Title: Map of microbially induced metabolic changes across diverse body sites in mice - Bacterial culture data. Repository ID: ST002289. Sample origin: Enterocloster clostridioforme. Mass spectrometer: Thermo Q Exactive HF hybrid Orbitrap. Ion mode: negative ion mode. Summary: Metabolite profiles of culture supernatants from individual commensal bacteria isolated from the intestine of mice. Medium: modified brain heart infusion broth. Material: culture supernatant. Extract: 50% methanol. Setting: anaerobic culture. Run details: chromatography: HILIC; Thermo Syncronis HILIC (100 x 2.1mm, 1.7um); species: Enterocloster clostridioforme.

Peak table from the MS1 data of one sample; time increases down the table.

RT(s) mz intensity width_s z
287 137.022 9.9e3 11 -
287 190.071 3.1e4 6 -
288 128.044 4.8e4 5 -
288 185.970 1.4e4 13 -
288 110.975 7.5e4 9 -
288 235.032 7.0e4 16 -
288 187.990 3.0e4 19 -
288 290.954 2.7e4 10 -
288 373.123 2.0e4 4 -
288 216.929 1.8e4 4 -
288 401.166 1.5e4 10 -
288 212.001 1.5e4 4 -
288 487.184 1.2e4 3 -
288 215.032 1.0e4 17 -
289 185.993 8.9e4 20 -
289 273.964 7.6e4 19 -
289 338.170 6.7e4 5 1
289 187.024 5.3e4 4 -
289 358.142 4.0e4 4 -
289 229.959 3.7e4 20 -
289 248.920 2.3e4 13 -
289 217.930 1.6e4 19 -
289 248.843 1.5e4 12 -
289 286.880 1.5e4 19 -
289 517.228 1.4e4 3 -
289 381.084 1.3e4 4 -
289 467.212 1.3e4 5 -
289 378.983 1.1e4 15 -
289 251.006 1.0e4 14 -
289 99.045 1.0e4 5 -
289 275.964 9.8e3 16 -
290 347.093 9.2e4 16 -
290 388.186 6.1e4 4 1
290 240.048 4.6e4 18 -
290 211.996 4.6e4 19 -
290 441.197 3.8e4 7 1
290 362.874 2.3e4 72 -
290 143.034 2.2e4 6 -
290 231.955 1.8e4 12 -
290 264.009 1.8e4 16 -
290 271.985 1.6e4 14 -
290 451.181 1.4e4 4 -
290 329.965 1.1e4 5 -
290 130.050 1.0e4 31 -
290 256.118 8.0e4 11 1
290 128.047 3.0e4 13 -
290 144.991 2.5e4 4 -
290 161.913 2.0e4 8 -
290 243.134 1.9e4 11 -
290 97.931 1.1e4 25 -
290 229.938 1.0e4 21 -
291 101.980 4.1e4 8 -
291 308.076 1.9e4 4 -
291 226.823 1.6e4 7 -
291 289.742 1.2e4 12 -
291 246.949 1.1e4 9 -
292 130.014 5.7e4 6 -
292 222.829 5.0e4 9 -
292 195.811 4.8e4 14 -
292 224.826 4.6e4 10 -
292 185.949 3.0e4 6 -
292 129.975 3.0e4 9 -
292 207.918 2.5e4 10 -
292 309.042 2.3e4 3 -
292 440.067 1.6e4 7 -
292 427.197 1.5e4 3 -
292 196.810 1.4e4 40 -
292 269.853 1.2e4 13 -
292 165.076 1.1e4 11 -
292 273.108 1.1e4 11 -
292 218.816 7.7e4 13 -
292 184.072 3.4e4 7 -
292 387.139 2.2e4 5 -
292 278.069 1.6e4 5 -
292 163.928 1.2e4 7 -
293 201.801 8.7e4 15 -
293 244.849 4.4e4 13 -
293 119.946 1.5e4 8 -
293 174.001 1.4e4 9 -
293 267.855 1.4e4 12 -
293 89.040 1.2e4 5 -
294 220.813 7.2e4 12 -
294 344.108 5.2e4 13 -
294 246.846 4.6e4 11 -
294 193.815 4.1e4 17 -
294 397.171 2.6e4 5 -
294 332.112 2.4e4 4 -
294 222.810 2.2e4 12 -
294 328.150 1.9e4 10 -
294 187.860 1.6e4 11 -
294 313.879 1.3e4 17 -
294 278.061 1.2e4 11 -
294 300.043 1.2e4 5 -
294 200.804 1.1e4 13 -
294 316.084 1.1e4 4 -
294 185.948 3.0e4 3 -
294 366.090 2.3e4 6 -
294 411.223 2.0e4 4 -
295 372.139 1.0e4 4 -
296 185.056 6.7e4 13 -
